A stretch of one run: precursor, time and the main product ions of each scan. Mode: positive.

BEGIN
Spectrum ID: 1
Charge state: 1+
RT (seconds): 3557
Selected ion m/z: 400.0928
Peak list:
54.9311 | 25 / 56.9901 | 70 / 71.0890 | 24 / 83.0030 | 24
85.0391 | 36 / 86.1100 | 39 / 88.0061 | 29 / 101.0041 | 44
102.1320 | 18 / 110.9800 | 40 / 124.9031 | 14 / 129.0811 | 26
152.9760 | 19 / 199.0390 | 51 / 200.1790 | 19 / 215.0780 | 25
230.9681 | 14 / 241.0500 | 43 / 258.9890 | 100 / 331.7690 | 13
340.6680 | 13 / 345.9501 | 18
END

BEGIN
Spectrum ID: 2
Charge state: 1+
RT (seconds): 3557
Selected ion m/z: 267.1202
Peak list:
54.9400 | 29 / 57.0191 | 97 / 68.9431 | 49 / 71.0650 | 50
80.9620 | 38 / 83.0400 | 35 / 85.0350 | 67 / 95.1190 | 56
99.0820 | 96 / 103.0800 | 27 / 107.1041 | 26 / 110.9340 | 33
121.0640 | 26 / 123.0770 | 47 / 125.0160 | 32 / 133.0770 | 25
161.0361 | 36 / 169.1100 | 37 / 221.1670 | 31 / 231.0180 | 40
243.9600 | 34 / 249.0970 | 100
END

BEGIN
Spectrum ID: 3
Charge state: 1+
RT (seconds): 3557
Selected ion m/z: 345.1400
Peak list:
83.0810 | 28 / 87.0290 | 23 / 95.1200 | 25 / 99.0170 | 100
108.0011 | 95 / 128.0461 | 30 / 129.0380 | 46 / 144.9050 | 17
147.0341 | 21 / 173.0671 | 19 / 199.0760 | 41 / 203.9711 | 29
205.1171 | 31 / 210.7880 | 16 / 221.9410 | 89 / 223.0410 | 75
245.9611 | 46 / 258.1331 | 19 / 293.1000 | 19 / 300.9051 | 25
318.1010 | 27 / 328.2080 | 32
END

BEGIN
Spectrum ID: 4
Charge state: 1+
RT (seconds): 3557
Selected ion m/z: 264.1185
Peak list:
55.0781 | 5 / 57.9351 | 4 / 70.9011 | 8 / 85.0271 | 4
90.9600 | 5 / 97.1250 | 8 / 101.0091 | 8 / 122.9970 | 3
138.1461 | 4 / 149.0970 | 6 / 161.8991 | 9 / 176.0120 | 8
179.9541 | 4 / 193.0910 | 4 / 203.8950 | 17 / 205.9200 | 4
218.2011 | 12 / 218.8140 | 9 / 222.0011 | 100 / 222.7460 | 4
236.1421 | 13 / 246.0911 | 12
END

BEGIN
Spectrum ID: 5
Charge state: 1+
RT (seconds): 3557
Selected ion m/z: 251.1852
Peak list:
57.0590 | 26 / 58.9260 | 100 / 60.0051 | 17 / 95.0620 | 18
100.9541 | 32 / 109.0110 | 10 / 110.0801 | 9 / 119.9021 | 13
121.0871 | 10 / 125.0540 | 11 / 137.0630 | 8 / 149.0741 | 13
151.9920 | 14 / 175.8720 | 7 / 176.8251 | 8 / 193.0200 | 29
196.0810 | 64 / 201.0250 | 15 / 224.0300 | 23 / 229.2210 | 8
234.1180 | 10 / 235.0541 | 50
END

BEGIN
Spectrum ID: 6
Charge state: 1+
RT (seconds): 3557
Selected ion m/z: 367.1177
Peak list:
58.9431 | 25 / 72.8820 | 5 / 76.9750 | 4 / 84.9170 | 3
87.0390 | 3 / 90.9640 | 5 / 99.0011 | 3 / 101.0630 | 100
101.8610 | 3 / 141.8850 | 5 / 144.8901 | 3 / 163.1091 | 3
180.9910 | 4 / 226.2290 | 11 / 226.9671 | 17 / 239.1550 | 3
243.2720 | 3 / 243.8410 | 7 / 244.9351 | 12 / 273.2080 | 3
321.8511 | 3 / 326.8051 | 5
END

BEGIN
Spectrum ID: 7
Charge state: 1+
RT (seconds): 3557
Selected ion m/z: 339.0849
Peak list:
56.9880 | 100 / 68.9501 | 80 / 71.0000 | 37 / 83.1100 | 38
85.0110 | 48 / 97.1161 | 20 / 109.1241 | 31 / 111.1260 | 27
137.1461 | 19 / 153.1780 | 29 / 160.9480 | 19 / 179.1820 | 26
181.0231 | 26 / 198.0341 | 19 / 242.8420 | 27 / 251.0560 | 37
267.0010 | 35 / 279.1790 | 21 / 282.9761 | 28 / 303.0230 | 48
310.6971 | 24 / 311.2100 | 25
END

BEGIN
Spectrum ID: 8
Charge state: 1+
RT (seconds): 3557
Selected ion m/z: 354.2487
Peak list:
58.9250 | 45 / 68.9190 | 8 / 73.0360 | 11 / 74.0530 | 6
87.0220 | 100 / 88.0951 | 15 / 103.0580 | 32 / 116.9400 | 7
118.9051 | 6 / 127.1470 | 5 / 148.9940 | 8 / 167.9340 | 4
197.1110 | 5 / 208.8751 | 9 / 216.0790 | 5 / 267.9670 | 10
271.0780 | 7 / 272.2381 | 5 / 293.9730 | 4 / 295.1100 | 4
319.0680 | 5 / 337.1290 | 5
END

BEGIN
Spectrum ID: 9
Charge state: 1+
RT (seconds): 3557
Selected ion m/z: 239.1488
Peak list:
54.9960 | 24 / 56.9351 | 34 / 59.0181 | 32 / 85.0121 | 19
91.0881 | 14 / 93.0761 | 22 / 95.1190 | 26 / 97.0681 | 17
104.9760 | 22 / 121.1570 | 28 / 123.1531 | 17 / 136.9991 | 14
149.0870 | 27 / 153.1541 | 15 / 159.0160 | 18 / 161.0810 | 34
179.0431 | 24 / 181.0201 | 22 / 191.0831 | 18 / 218.9330 | 17
219.9751 | 19 / 237.2430 | 100
END

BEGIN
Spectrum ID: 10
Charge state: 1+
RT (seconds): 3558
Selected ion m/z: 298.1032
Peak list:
56.9260 | 19 / 68.8900 | 11 / 70.9781 | 19 / 72.9381 | 28
75.0801 | 11 / 88.9870 | 10 / 91.0420 | 53 / 99.0840 | 56
182.0000 | 17 / 209.9321 | 13 / 225.2851 | 23 / 226.0690 | 45
226.9250 | 43 / 227.9180 | 100 / 228.2770 | 17 / 228.8701 | 11
230.0000 | 20 / 238.0730 | 16 / 262.8160 | 16 / 280.0720 | 17
281.9190 | 30 / 282.2710 | 16
END

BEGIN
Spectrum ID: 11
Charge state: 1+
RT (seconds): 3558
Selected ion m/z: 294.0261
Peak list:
57.0760 | 38 / 94.9490 | 23 / 122.0431 | 11 / 122.9201 | 24
149.0770 | 12 / 156.8911 | 48 / 161.0920 | 78 / 164.0081 | 18
167.1390 | 16 / 171.0680 | 100 / 176.8420 | 12 / 185.0260 | 19
187.0030 | 13 / 203.1661 | 20 / 221.1330 | 50 / 223.0680 | 12
237.0550 | 11 / 238.0080 | 53 / 244.8370 | 14 / 254.0610 | 11
276.0180 | 12 / 279.0311 | 17
END

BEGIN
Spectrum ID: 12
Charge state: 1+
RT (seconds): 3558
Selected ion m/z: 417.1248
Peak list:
64.9020 | 18 / 73.0701 | 92 / 74.9660 | 34 / 85.0491 | 22
87.9421 | 18 / 91.1140 | 72 / 142.0021 | 59 / 196.2281 | 17
205.1430 | 18 / 222.1640 | 62 / 224.8740 | 24 / 268.8281 | 17
275.1171 | 27 / 275.9821 | 35 / 284.8260 | 21 / 288.2310 | 20
331.3621 | 23 / 345.0441 | 50 / 345.8820 | 33 / 346.7431 | 100
381.2870 | 28 / 399.3170 | 44
END

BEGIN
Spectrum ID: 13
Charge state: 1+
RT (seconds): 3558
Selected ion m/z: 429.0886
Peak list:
57.0601 | 13 / 57.9430 | 5 / 71.0840 | 22 / 81.0510 | 5
121.1290 | 14 / 121.9321 | 5 / 139.1250 | 36 / 140.0900 | 17
148.9760 | 4 / 167.0670 | 5 / 185.0780 | 31 / 186.0650 | 19
203.1420 | 100 / 204.1370 | 71
END

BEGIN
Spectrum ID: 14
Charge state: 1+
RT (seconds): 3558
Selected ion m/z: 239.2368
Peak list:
54.9180 | 9 / 57.0260 | 16 / 58.9590 | 14 / 68.9840 | 6
73.0350 | 43 / 81.0260 | 8 / 89.0110 | 38 / 90.9690 | 53
94.9871 | 15 / 97.0890 | 12 / 104.9780 | 28 / 107.0370 | 6
109.0991 | 7 / 119.0851 | 6 / 123.0071 | 15 / 133.0720 | 12
136.9230 | 6 / 149.0520 | 8 / 163.0010 | 11 / 165.0670 | 11
210.9950 | 13 / 221.0310 | 100
END

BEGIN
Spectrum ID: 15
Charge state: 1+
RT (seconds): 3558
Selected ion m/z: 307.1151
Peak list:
56.9551 | 69 / 58.9650 | 91 / 73.0441 | 25 / 88.9900 | 16
90.9000 | 22 / 95.1330 | 12 / 101.0560 | 100 / 108.0801 | 11
117.0251 | 14 / 121.1290 | 21 / 157.1230 | 12 / 171.9111 | 15
174.8840 | 11 / 185.1520 | 14 / 188.1870 | 14 / 198.8870 | 16
214.1901 | 22 / 216.0281 | 12 / 249.1971 | 12 / 275.9831 | 11
289.8241 | 22 / 290.3560 | 20
END

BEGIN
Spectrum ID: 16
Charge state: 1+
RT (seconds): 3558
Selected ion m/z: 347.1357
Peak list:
58.8911 | 9 / 72.9540 | 6 / 98.9991 | 7 / 100.0280 | 4
101.0471 | 5 / 109.1060 | 5 / 119.0260 | 8 / 147.0970 | 100
148.9190 | 26 / 157.0010 | 6 / 209.0850 | 4 / 210.8951 | 6
213.0371 | 6 / 219.2630 | 4 / 223.9400 | 4 / 229.1210 | 89
249.0020 | 6 / 271.0410 | 6 / 275.1360 | 4 / 289.2161 | 8
303.2320 | 5 / 331.2131 | 12
END

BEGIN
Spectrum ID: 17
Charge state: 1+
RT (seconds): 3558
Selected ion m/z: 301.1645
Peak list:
54.9510 | 25 / 98.9970 | 25 / 111.1400 | 14 / 112.9881 | 20
126.1170 | 14 / 131.0280 | 22 / 147.0971 | 14 / 168.9741 | 18
172.9300 | 19 / 210.7510 | 20 / 211.1630 | 24 / 214.9600 | 35
216.0600 | 48 / 226.9770 | 13 / 241.9140 | 100 / 242.2951 | 39
245.0511 | 19 / 254.8380 | 42 / 255.1831 | 14 / 260.0700 | 26
282.9870 | 41 / 284.9840 | 23
END

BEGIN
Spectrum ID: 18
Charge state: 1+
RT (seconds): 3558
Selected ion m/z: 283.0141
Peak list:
54.9130 | 12 / 55.9600 | 5 / 88.0520 | 43 / 89.0380 | 18
142.0930 | 100 / 143.1570 | 89
END

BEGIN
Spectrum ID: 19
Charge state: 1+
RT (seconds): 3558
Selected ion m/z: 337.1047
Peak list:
57.0290 | 12 / 59.0090 | 30 / 69.0940 | 10 / 81.0850 | 10
87.0360 | 100 / 97.0500 | 9 / 105.1360 | 8 / 108.9480 | 8
119.0750 | 10 / 121.0770 | 6 / 161.1331 | 7 / 177.1181 | 11
189.0160 | 10 / 203.0120 | 7 / 213.0080 | 9 / 249.2211 | 7
265.2200 | 6 / 307.8430 | 8 / 308.9300 | 13 / 318.9550 | 26
320.2410 | 10 / 325.1240 | 5
END

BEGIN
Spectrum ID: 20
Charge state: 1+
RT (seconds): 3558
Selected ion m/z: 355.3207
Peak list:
56.9790 | 6 / 67.0770 | 5 / 71.0170 | 5 / 73.0201 | 80
75.0340 | 5 / 91.0350 | 80 / 199.1880 | 4 / 268.8610 | 16
269.3181 | 5 / 284.9871 | 100 / 337.2961 | 3
END

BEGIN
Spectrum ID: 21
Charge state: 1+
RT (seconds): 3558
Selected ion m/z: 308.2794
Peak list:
56.9440 | 14 / 58.9870 | 100 / 117.1380 | 9 / 123.0600 | 6
291.3570 | 6
END

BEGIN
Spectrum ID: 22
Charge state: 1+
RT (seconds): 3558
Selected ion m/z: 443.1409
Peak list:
58.9800 | 16 / 99.0140 | 100 / 99.9940 | 42 / 132.8590 | 6
211.0380 | 7 / 227.0530 | 7 / 241.7330 | 10 / 273.7130 | 8
300.7480 | 6 / 325.9590 | 6 / 329.3531 | 6 / 334.7360 | 9
335.2721 | 9 / 353.0461 | 27 / 353.3460 | 21 / 353.8141 | 13
374.4250 | 6 / 378.1400 | 8 / 383.2380 | 11 / 389.0590 | 7
396.2250 | 9 / 424.1360 | 10
END

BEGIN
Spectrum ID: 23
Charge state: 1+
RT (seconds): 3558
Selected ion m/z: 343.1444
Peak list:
73.0130 | 28 / 91.0550 | 51 / 91.9560 | 25 / 95.0480 | 21
98.9080 | 29 / 100.9690 | 15 / 113.1240 | 16 / 123.1511 | 28
136.9761 | 20 / 148.9860 | 20 / 163.0781 | 26 / 164.1201 | 20
169.1750 | 16 / 202.0011 | 18 / 203.1991 | 20 / 220.0470 | 31
227.1200 | 16 / 252.2370 | 16 / 298.9190 | 17 / 315.9410 | 20
327.0770 | 100 / 327.9361 | 14
END

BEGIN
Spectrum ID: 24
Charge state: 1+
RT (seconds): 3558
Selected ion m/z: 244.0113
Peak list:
68.9970 | 57 / 83.0710 | 14 / 86.0080 | 5 / 97.0530 | 8
111.0321 | 9 / 114.0060 | 12 / 115.0410 | 100 / 131.9940 | 8
134.0340 | 12 / 136.1731 | 6 / 159.9681 | 11 / 160.8430 | 10
161.9140 | 54 / 163.1731 | 9 / 163.8020 | 6 / 164.1290 | 9
164.8831 | 6 / 174.0660 | 5 / 179.9951 | 5 / 217.9740 | 22
223.0281 | 12 / 235.9391 | 6
END

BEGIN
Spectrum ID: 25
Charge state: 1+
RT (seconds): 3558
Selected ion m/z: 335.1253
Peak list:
72.9950 | 23 / 85.9420 | 34 / 91.1000 | 39 / 96.0050 | 36
100.9760 | 36 / 120.8330 | 24 / 139.0951 | 31 / 148.9380 | 100
156.8700 | 25 / 158.9820 | 31 / 192.0170 | 40 / 193.9500 | 35
212.7740 | 32 / 215.9810 | 28 / 225.0740 | 33 / 232.0550 | 28
245.0981 | 21 / 267.8770 | 23 / 274.2580 | 24 / 295.1720 | 22
304.1810 | 21 / 308.3560 | 37
END

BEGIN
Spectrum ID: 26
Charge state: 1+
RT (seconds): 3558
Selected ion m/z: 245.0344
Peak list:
54.9051 | 28 / 55.9580 | 9 / 57.0550 | 7 / 69.0501 | 6
72.9610 | 7 / 82.9631 | 24 / 84.0810 | 24 / 95.0061 | 7
99.0310 | 37 / 114.1320 | 7 / 133.1431 | 9 / 139.9980 | 16
144.9350 | 52 / 160.9640 | 56 / 162.9390 | 100 / 178.9961 | 12
204.0650 | 52 / 215.2460 | 10 / 216.0030 | 6 / 217.0250 | 46
218.9671 | 19 / 222.0420 | 80
END

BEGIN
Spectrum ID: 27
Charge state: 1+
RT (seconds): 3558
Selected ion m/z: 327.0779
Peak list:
57.0201 | 4 / 72.9581 | 5 / 73.8841 | 4 / 98.9940 | 33
111.1070 | 4 / 151.0140 | 4 / 153.0900 | 4 / 153.9370 | 9
211.1350 | 3 / 221.1340 | 83 / 222.9100 | 5 / 224.9731 | 38
227.1070 | 3 / 228.8361 | 4 / 232.8991 | 7 / 233.9341 | 12
239.0410 | 100 / 250.2780 | 3 / 252.0590 | 4 / 287.0421 | 4
309.9230 | 5 / 311.2151 | 5
END

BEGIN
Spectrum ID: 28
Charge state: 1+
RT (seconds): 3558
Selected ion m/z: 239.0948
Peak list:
56.9930 | 23 / 67.0940 | 14 / 72.9520 | 36 / 74.0761 | 14
81.0110 | 18 / 85.0210 | 13 / 89.1261 | 38 / 91.0041 | 52
92.0751 | 34 / 94.9701 | 18 / 99.0130 | 13 / 128.9870 | 23
135.9870 | 12 / 158.1110 | 19 / 164.1021 | 12 / 168.0380 | 18
184.0820 | 31 / 194.1171 | 11 / 196.9631 | 18 / 198.2300 | 20
213.8361 | 12 / 222.1350 | 100
END

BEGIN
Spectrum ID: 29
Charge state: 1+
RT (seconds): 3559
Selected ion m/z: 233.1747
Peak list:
56.9701 | 100 / 59.0080 | 67 / 68.9920 | 27 / 106.9940 | 25
109.0050 | 21 / 119.0590 | 35 / 121.0840 | 31 / 135.1070 | 31
147.0850 | 28 / 149.0851 | 28 / 158.9780 | 25 / 161.0920 | 31
162.9540 | 44 / 168.1510 | 22 / 172.9880 | 23 / 174.7910 | 25
176.9960 | 29 / 187.1760 | 33 / 191.1291 | 34 / 205.0340 | 28
215.1361 | 61 / 216.9060 | 22
END

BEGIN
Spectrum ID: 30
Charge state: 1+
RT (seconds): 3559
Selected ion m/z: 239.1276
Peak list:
57.0610 | 34 / 58.9450 | 16 / 69.0731 | 11 / 70.9411 | 11
73.0360 | 52 / 81.0520 | 28 / 82.9840 | 8 / 89.0500 | 59
90.9950 | 91 / 95.1081 | 17 / 96.9870 | 16 / 105.0291 | 41
109.1030 | 13 / 121.0250 | 11 / 123.0600 | 25 / 133.1381 | 21
151.0150 | 9 / 160.9410 | 8 / 162.9050 | 13 / 193.1050 | 13
211.0501 | 17 / 221.1040 | 100
END

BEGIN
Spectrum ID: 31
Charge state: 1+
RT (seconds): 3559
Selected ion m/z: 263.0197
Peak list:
54.9120 | 28 / 70.9480 | 33 / 81.0240 | 52 / 95.0290 | 35
96.9480 | 30 / 105.1260 | 32 / 109.0721 | 31 / 135.0160 | 38
144.8290 | 63 / 149.1080 | 46 / 161.0251 | 46 / 161.9230 | 33
162.9150 | 68 / 170.9640 | 47 / 179.1100 | 25 / 189.8040 | 23
217.1020 | 59 / 218.0770 | 25 / 219.0030 | 100 / 234.8510 | 26
245.2781 | 59 / 246.2130 | 54
END

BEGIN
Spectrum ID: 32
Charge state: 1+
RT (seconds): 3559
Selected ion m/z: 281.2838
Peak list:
56.9570 | 68 / 68.9330 | 22 / 70.9720 | 14 / 73.0410 | 45
80.9751 | 21 / 85.0170 | 10 / 91.0520 | 47 / 99.0001 | 10
108.9770 | 16 / 121.0261 | 12 / 148.9681 | 24 / 150.0111 | 18
150.9440 | 22 / 165.0771 | 12 / 203.1770 | 10 / 208.9431 | 11
253.0880 | 11 / 263.1151 | 11 / 264.8481 | 25 / 265.2170 | 13
266.9540 | 100 / 269.0390 | 12
END

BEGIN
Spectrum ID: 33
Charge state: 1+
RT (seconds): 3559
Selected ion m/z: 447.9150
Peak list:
73.0031 | 24 / 73.9951 | 16 / 91.0341 | 29 / 98.9721 | 100
119.9431 | 12 / 148.9040 | 18 / 150.0170 | 18 / 167.0361 | 23
168.0390 | 18 / 168.9791 | 24 / 208.9971 | 69 / 211.0590 | 30
225.0610 | 16 / 318.7440 | 17 / 320.8620 | 70 / 321.2510 | 18
359.0240 | 14 / 359.9261 | 30 / 361.1280 | 46 / 362.0881 | 76
401.8240 | 15 / 430.3501 | 16
END

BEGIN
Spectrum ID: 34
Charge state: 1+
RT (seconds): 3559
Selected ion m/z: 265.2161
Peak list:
56.9190 | 66 / 58.9171 | 39 / 81.0861 | 23 / 83.0860 | 19
85.0371 | 17 / 107.0280 | 18 / 109.0201 | 22 / 121.0750 | 24
122.9760 | 20 / 135.0780 | 30 / 139.0291 | 18 / 149.0330 | 100
153.0750 | 24 / 159.8900 | 22 / 163.0470 | 39 / 177.1230 | 49
179.0880 | 19 / 193.0910 | 19 / 204.9980 | 19 / 218.9180 | 43
229.0531 | 19 / 247.0751 | 22
END

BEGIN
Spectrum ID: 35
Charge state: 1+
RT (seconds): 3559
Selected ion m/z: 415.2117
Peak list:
64.9580 | 3 / 73.0020 | 37 / 80.9890 | 5 / 89.1061 | 4
91.0360 | 43 / 119.0480 | 59 / 167.1930 | 4 / 191.0140 | 4
208.8000 | 5 / 229.0280 | 5 / 253.9080 | 4 / 260.9300 | 3
285.2660 | 4 / 290.9870 | 3 / 313.1350 | 5 / 330.2120 | 4
331.1441 | 3 / 344.3340 | 6 / 344.9561 | 100 / 347.1580 | 4
352.1720 | 3 / 399.0120 | 4
END

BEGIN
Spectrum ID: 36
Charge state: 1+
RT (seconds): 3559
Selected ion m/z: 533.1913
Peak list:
148.9420 | 24 / 150.0010 | 10 / 167.0280 | 45 / 209.9060 | 14
221.1720 | 27 / 222.0921 | 65 / 224.1560 | 8 / 225.0930 | 52
225.9190 | 53 / 238.9171 | 67 / 239.2410 | 48 / 239.9940 | 100
282.0730 | 9 / 296.0830 | 14 / 299.0440 | 32 / 299.9310 | 37
300.3340 | 11 / 313.2000 | 13 / 369.1930 | 13 / 393.2621 | 9
446.0390 | 9 / 452.2470 | 8
END

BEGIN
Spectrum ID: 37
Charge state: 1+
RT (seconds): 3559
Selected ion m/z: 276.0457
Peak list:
57.0260 | 16 / 81.0290 | 9 / 82.9350 | 11 / 99.0610 | 100
111.0710 | 8 / 121.9351 | 10 / 129.0620 | 9 / 135.0991 | 26
146.0660 | 9 / 158.1571 | 9 / 160.8330 | 22 / 165.1220 | 9
170.9360 | 12 / 175.0201 | 8 / 184.9980 | 11 / 201.8890 | 10
204.0010 | 43 / 206.9400 | 8 / 221.9301 | 47 / 230.0450 | 9
230.9010 | 8 / 258.0811 | 15
END

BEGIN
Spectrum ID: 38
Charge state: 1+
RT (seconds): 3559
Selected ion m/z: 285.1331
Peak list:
54.9070 | 27 / 56.9300 | 43 / 70.9391 | 24 / 83.0750 | 13
88.0660 | 48 / 89.0460 | 17 / 95.0380 | 18 / 99.1060 | 72
124.9820 | 14 / 131.8940 | 14 / 141.9731 | 86 / 143.0050 | 60
144.0450 | 57 / 149.0830 | 13 / 159.9640 | 100 / 160.9440 | 23
161.9740 | 12 / 170.1790 | 12 / 215.9480 | 57 / 243.9340 | 20
268.8250 | 58 / 270.8620 | 12
END

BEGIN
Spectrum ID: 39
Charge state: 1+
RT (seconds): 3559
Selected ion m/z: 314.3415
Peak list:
54.9361 | 85 / 57.0010 | 5 / 79.0450 | 6 / 81.0701 | 48
91.0201 | 83 / 92.1271 | 45 / 99.0880 | 13 / 100.0110 | 3
125.0500 | 3 / 148.9730 | 39 / 150.0141 | 24 / 153.0311 | 5
225.1501 | 100 / 225.9660 | 4
END

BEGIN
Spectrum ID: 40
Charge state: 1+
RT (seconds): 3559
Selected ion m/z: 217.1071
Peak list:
77.0400 | 19 / 95.0070 | 100 / 105.0431 | 17 / 140.9810 | 37
161.0201 | 4 / 203.0730 | 4
END

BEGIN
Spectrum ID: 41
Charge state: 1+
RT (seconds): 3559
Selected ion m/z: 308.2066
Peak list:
58.9301 | 39 / 84.9280 | 8 / 89.0290 | 7 / 91.0360 | 18
95.0281 | 8 / 101.0701 | 100 / 117.0421 | 8 / 120.8821 | 9
121.8720 | 8 / 129.0240 | 14 / 161.0750 | 8 / 170.1860 | 8
176.0681 | 13 / 177.0430 | 8 / 188.9851 | 9 / 198.9960 | 9
213.0990 | 11 / 214.0040 | 10 / 238.2161 | 8 / 248.9491 | 25
250.0911 | 7 / 290.1071 | 15
END

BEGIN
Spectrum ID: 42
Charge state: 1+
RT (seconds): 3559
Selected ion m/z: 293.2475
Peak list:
58.9990 | 19 / 69.0800 | 3 / 70.9690 | 5 / 80.9970 | 3
83.1091 | 4 / 85.1200 | 3 / 95.0680 | 4 / 101.0220 | 100
102.0770 | 3 / 109.0180 | 4 / 111.1410 | 6 / 121.0201 | 7
123.0670 | 6 / 134.9950 | 3 / 148.9550 | 19 / 161.0830 | 5
162.9281 | 3 / 193.2041 | 4 / 219.2390 | 4 / 225.1170 | 4
237.1750 | 4
END

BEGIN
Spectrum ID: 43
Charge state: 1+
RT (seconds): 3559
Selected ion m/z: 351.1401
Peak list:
56.8950 | 10 / 58.9320 | 17 / 68.9940 | 6 / 97.0310 | 9
98.9920 | 10 / 101.0410 | 100 / 121.0170 | 10 / 133.0220 | 7
163.9271 | 12 / 165.0580 | 6 / 219.0830 | 6 / 220.7930 | 9
227.9590 | 65 / 245.9831 | 5 / 269.8191 | 5 / 277.7970 | 6
278.9880 | 7 / 283.1090 | 11 / 286.9740 | 6 / 314.8351 | 6
323.0781 | 6 / 333.1461 | 13
END

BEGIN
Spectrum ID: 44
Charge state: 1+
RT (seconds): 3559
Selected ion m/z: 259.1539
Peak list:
55.0230 | 38 / 57.0301 | 80 / 69.0410 | 35 / 81.1140 | 41
89.0520 | 31 / 99.0950 | 37 / 101.0391 | 60 / 111.0170 | 66
129.0940 | 72 / 135.1490 | 32 / 147.0160 | 33 / 158.9680 | 100
166.9201 | 32 / 175.0160 | 72 / 185.2171 | 42 / 187.1090 | 27
201.0560 | 27 / 213.0491 | 82 / 214.8171 | 58 / 215.1530 | 53
230.9980 | 38 / 241.0251 | 40
END

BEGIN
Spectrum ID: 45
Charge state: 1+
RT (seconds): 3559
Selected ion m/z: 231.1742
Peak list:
56.9101 | 54 / 68.9890 | 51 / 81.0180 | 67 / 94.9911 | 71
109.1080 | 80 / 121.1150 | 93 / 123.1050 | 52 / 128.8960 | 66
135.1690 | 56 / 147.1400 | 76 / 153.0561 | 42 / 156.8880 | 68
159.0291 | 39 / 161.0270 | 81 / 167.1311 | 32 / 171.0490 | 67
172.9861 | 42 / 175.1180 | 100 / 184.9310 | 46 / 187.0471 | 47
203.0401 | 58 / 212.8801 | 51
END

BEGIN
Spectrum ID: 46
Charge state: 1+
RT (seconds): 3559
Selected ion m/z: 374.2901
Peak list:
56.9840 | 32 / 73.0200 | 47 / 73.9740 | 30 / 74.9781 | 16
88.0850 | 16 / 90.9950 | 30 / 93.0500 | 25 / 95.0660 | 13
100.9801 | 12 / 114.9760 | 29 / 129.1320 | 19 / 213.1280 | 100
226.9741 | 12 / 233.1491 | 30 / 235.8330 | 12 / 250.9601 | 15
272.0990 | 18 / 286.9950 | 18 / 287.9660 | 55 / 303.1570 | 18
314.2310 | 11 / 355.9600 | 15
END

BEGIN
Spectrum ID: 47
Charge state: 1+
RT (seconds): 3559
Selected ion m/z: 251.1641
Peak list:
57.0250 | 66 / 58.9641 | 100 / 59.9810 | 30 / 84.9020 | 7
99.0330 | 21 / 101.0800 | 23 / 120.0661 | 11 / 126.9790 | 8
149.0190 | 45 / 149.9700 | 17 / 151.1060 | 8 / 154.0910 | 15
175.0700 | 9 / 181.8181 | 7 / 192.0390 | 11 / 193.2081 | 20
196.0400 | 49 / 207.9030 | 17 / 224.0160 | 32 / 229.0840 | 21
233.8790 | 10 / 235.0831 | 64
END

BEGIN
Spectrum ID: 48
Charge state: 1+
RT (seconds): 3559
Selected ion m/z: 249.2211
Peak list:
56.9310 | 40 / 67.0500 | 7 / 86.0300 | 16 / 94.9640 | 11
97.1150 | 12 / 105.0151 | 9 / 118.1450 | 55 / 118.9471 | 9
120.9931 | 10 / 123.1271 | 7 / 133.1620 | 16 / 137.1180 | 15
145.0470 | 10 / 147.0120 | 21 / 149.0680 | 12 / 158.9020 | 9
161.0961 | 100 / 162.9710 | 7 / 175.0941 | 8 / 189.0310 | 8
193.1500 | 61 / 231.0780 | 15
END

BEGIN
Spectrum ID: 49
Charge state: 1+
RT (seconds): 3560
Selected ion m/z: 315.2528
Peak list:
54.8931 | 56 / 56.0180 | 19 / 57.0401 | 38 / 71.1000 | 30
81.0320 | 40 / 82.0850 | 14 / 91.1150 | 73 / 92.0240 | 50
97.0250 | 12 / 99.0480 | 10 / 111.0591 | 22 / 121.0750 | 44
139.1100 | 77 / 149.0180 | 48 / 149.9111 | 13 / 150.9870 | 13
185.0100 | 37 / 203.0851 | 100 / 225.0210 | 21 / 226.0980 | 87
226.8520 | 9 / 229.0481 | 9
END

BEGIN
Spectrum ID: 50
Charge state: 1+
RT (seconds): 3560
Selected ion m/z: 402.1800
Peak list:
73.0310 | 9 / 91.0721 | 13 / 99.0011 | 100 / 100.0881 | 41
148.9500 | 16 / 149.9930 | 8 / 157.0110 | 8 / 166.9890 | 12
167.9840 | 9 / 171.0760 | 18 / 221.1090 | 24 / 221.9800 | 23
225.0950 | 54 / 226.0970 | 67 / 228.0220 | 11 / 239.0611 | 38
240.0690 | 43 / 295.0960 | 19 / 296.1530 | 53 / 299.0610 | 8
299.9810 | 16 / 314.0690 | 28
END

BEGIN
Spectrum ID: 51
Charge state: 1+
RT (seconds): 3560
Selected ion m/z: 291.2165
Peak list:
57.0001 | 100 / 58.9500 | 32 / 71.0251 | 19 / 81.0201 | 11
83.0721 | 23 / 85.0430 | 11 / 88.8810 | 14 / 95.1210 | 20
96.9410 | 22 / 121.0230 | 31 / 157.0601 | 10 / 160.9290 | 10
163.0490 | 11 / 178.9701 | 21 / 188.9771 | 13 / 203.1720 | 11
207.0940 | 11 / 227.2860 | 11 / 245.2271 | 13 / 255.1210 | 12
262.9450 | 12 / 272.9580 | 15
END

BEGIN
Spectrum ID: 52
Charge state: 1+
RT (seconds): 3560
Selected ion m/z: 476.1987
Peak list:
72.9770 | 44 / 148.9800 | 85 / 166.9521 | 45 / 167.9750 | 28
221.1020 | 30 / 222.0690 | 44 / 225.0490 | 46 / 225.9950 | 72
227.0481 | 45 / 227.9640 | 59 / 239.1400 | 51 / 240.0451 | 93
241.0371 | 32 / 241.8680 | 59 / 297.2370 | 33 / 298.2000 | 30
300.0710 | 56 / 300.8920 | 38 / 301.9861 | 54 / 356.2170 | 28
371.0780 | 66 / 372.1980 | 100
END

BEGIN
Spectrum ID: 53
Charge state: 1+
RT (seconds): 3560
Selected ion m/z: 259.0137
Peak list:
69.0160 | 36 / 71.0531 | 65 / 83.1200 | 55 / 95.0310 | 78
101.0060 | 42 / 104.9771 | 63 / 109.1220 | 38 / 111.0291 | 100
129.1510 | 82 / 132.9660 | 39 / 135.1400 | 40 / 141.9721 | 42
147.0010 | 52 / 157.0030 | 46 / 158.9290 | 82 / 166.9310 | 61
175.0601 | 68 / 184.9651 | 59 / 189.1030 | 52 / 203.0120 | 49
212.9911 | 99 / 214.8940 | 100
END

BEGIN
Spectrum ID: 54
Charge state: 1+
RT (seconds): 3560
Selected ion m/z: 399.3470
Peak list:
54.9230 | 41 / 56.9940 | 100 / 58.0760 | 32 / 71.0110 | 65
83.0150 | 54 / 84.0040 | 29 / 85.0850 | 37 / 85.8890 | 17
87.9531 | 39 / 98.9111 | 22 / 100.0281 | 19 / 101.0751 | 60
111.1061 | 45 / 112.0061 | 19 / 129.0511 | 76 / 130.0331 | 37
142.9301 | 19 / 198.9871 | 81 / 199.9331 | 62 / 255.1680 | 29
258.9081 | 53 / 383.3600 | 23
END

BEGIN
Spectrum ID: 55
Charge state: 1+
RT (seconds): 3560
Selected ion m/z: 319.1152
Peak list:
56.9181 | 11 / 69.0960 | 8 / 84.9210 | 5 / 90.9010 | 5
98.9781 | 100 / 109.1150 | 6 / 111.0380 | 9 / 112.9900 | 7
117.0201 | 4 / 120.9390 | 47 / 125.0671 | 6 / 137.0730 | 4
193.1510 | 6 / 208.7850 | 6 / 217.2581 | 8 / 218.9631 | 9
224.9870 | 23 / 241.9390 | 5 / 256.9350 | 6 / 259.2921 | 16
264.9390 | 5 / 301.0401 | 18
END

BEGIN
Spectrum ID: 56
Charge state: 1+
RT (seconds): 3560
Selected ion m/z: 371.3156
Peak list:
72.9771 | 96 / 73.9921 | 16 / 74.9940 | 10 / 90.9781 | 63
93.0000 | 10 / 101.0190 | 11 / 111.0100 | 32 / 112.0210 | 17
129.1250 | 32 / 129.9731 | 21 / 131.0791 | 10 / 147.1240 | 21
187.0780 | 16 / 269.0100 | 11 / 270.9001 | 12 / 284.9980 | 50
286.2230 | 15 / 286.9661 | 100 / 300.9850 | 15 / 303.0760 | 13
355.0980 | 21 / 357.0570 | 57
END

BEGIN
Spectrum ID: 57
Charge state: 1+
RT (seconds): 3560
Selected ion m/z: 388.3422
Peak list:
57.0140 | 14 / 71.0361 | 17 / 72.9670 | 7 / 89.0880 | 3
90.9930 | 6 / 101.0421 | 20 / 111.0790 | 44 / 129.0291 | 100
146.9750 | 65 / 167.0890 | 4 / 225.0510 | 3 / 226.0570 | 9
227.1641 | 6 / 228.0230 | 5 / 241.0590 | 5 / 241.9941 | 4
285.0061 | 9 / 302.0260 | 3 / 354.9640 | 7 / 370.0830 | 3
END

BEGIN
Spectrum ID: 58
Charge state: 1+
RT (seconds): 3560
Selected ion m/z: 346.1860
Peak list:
57.0060 | 24 / 86.0271 | 20 / 87.0520 | 35 / 99.0100 | 85
108.0770 | 100 / 128.9850 | 31 / 149.0550 | 33 / 184.9620 | 25
201.1460 | 19 / 205.9661 | 18 / 222.0630 | 87 / 223.0520 | 40
225.1990 | 17 / 246.1961 | 18 / 252.9860 | 20 / 255.3180 | 25
271.9430 | 17 / 274.9720 | 21 / 276.2970 | 19 / 311.2920 | 17
317.9810 | 25 / 328.2191 | 32
END

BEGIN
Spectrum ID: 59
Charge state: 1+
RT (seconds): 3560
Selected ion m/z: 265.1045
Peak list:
56.9590 | 32 / 69.0140 | 15 / 73.0221 | 12 / 81.0420 | 14
95.0381 | 18 / 100.8850 | 10 / 104.9800 | 9 / 109.1240 | 12
110.9910 | 17 / 119.1060 | 9 / 123.0750 | 13 / 134.9930 | 11
147.1800 | 10 / 148.9510 | 10 / 159.0850 | 11 / 177.1450 | 32
179.1491 | 11 / 191.0911 | 14 / 205.0280 | 21 / 236.9841 | 20
247.1951 | 14 / 265.1070 | 100
END

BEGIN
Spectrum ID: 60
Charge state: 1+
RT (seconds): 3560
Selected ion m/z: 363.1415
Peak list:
57.0260 | 32 / 120.9510 | 3 / 135.0790 | 4 / 148.9910 | 100
196.9131 | 4 / 250.9160 | 8 / 294.9321 | 4 / 302.9780 | 3
317.3040 | 4 / 363.1440 | 21
END

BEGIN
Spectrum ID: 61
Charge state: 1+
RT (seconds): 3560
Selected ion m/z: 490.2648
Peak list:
73.0581 | 12 / 99.0190 | 100 / 100.1281 | 11 / 119.0030 | 12
131.1401 | 17 / 132.9530 | 12 / 194.1950 | 8 / 228.0341 | 11
239.0700 | 9 / 257.7130 | 9 / 333.2090 | 9 / 335.7770 | 10
340.0321 | 8 / 348.8650 | 12 / 359.0750 | 8 / 401.8800 | 10
409.1990 | 9 / 417.7420 | 7 / 419.7950 | 14 / 420.2751 | 10
453.9410 | 11 / 472.0951 | 11
END

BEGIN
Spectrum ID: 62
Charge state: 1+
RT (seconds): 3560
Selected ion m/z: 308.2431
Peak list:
56.9680 | 32 / 58.9580 | 32 / 68.9960 | 7 / 70.9750 | 16
72.9410 | 13 / 91.0261 | 9 / 94.9240 | 7 / 101.0760 | 100
110.9840 | 7 / 115.0451 | 13 / 117.1040 | 10 / 121.0770 | 20
122.1281 | 7 / 123.0111 | 14 / 124.9101 | 9 / 129.1260 | 15
176.0341 | 10 / 248.9660 | 17 / 251.1370 | 7 / 266.8891 | 7
272.8020 | 7 / 290.1060 | 7
END

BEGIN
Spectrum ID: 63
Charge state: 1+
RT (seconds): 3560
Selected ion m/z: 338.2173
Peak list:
58.9790 | 13 / 71.0790 | 7 / 85.9360 | 8 / 87.1191 | 18
88.0710 | 7 / 100.9910 | 100 / 163.9540 | 13 / 164.9110 | 8
171.0181 | 15 / 178.0351 | 9 / 215.0680 | 8 / 224.0211 | 16
256.2671 | 15 / 262.8160 | 7 / 282.1400 | 6 / 285.0160 | 16
293.8800 | 8 / 303.1471 | 16 / 309.9521 | 12 / 319.9281 | 8
321.1660 | 13 / 324.3580 | 8
END

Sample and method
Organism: Homo sapiens
MS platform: Orbitrap Eclipse
Sample: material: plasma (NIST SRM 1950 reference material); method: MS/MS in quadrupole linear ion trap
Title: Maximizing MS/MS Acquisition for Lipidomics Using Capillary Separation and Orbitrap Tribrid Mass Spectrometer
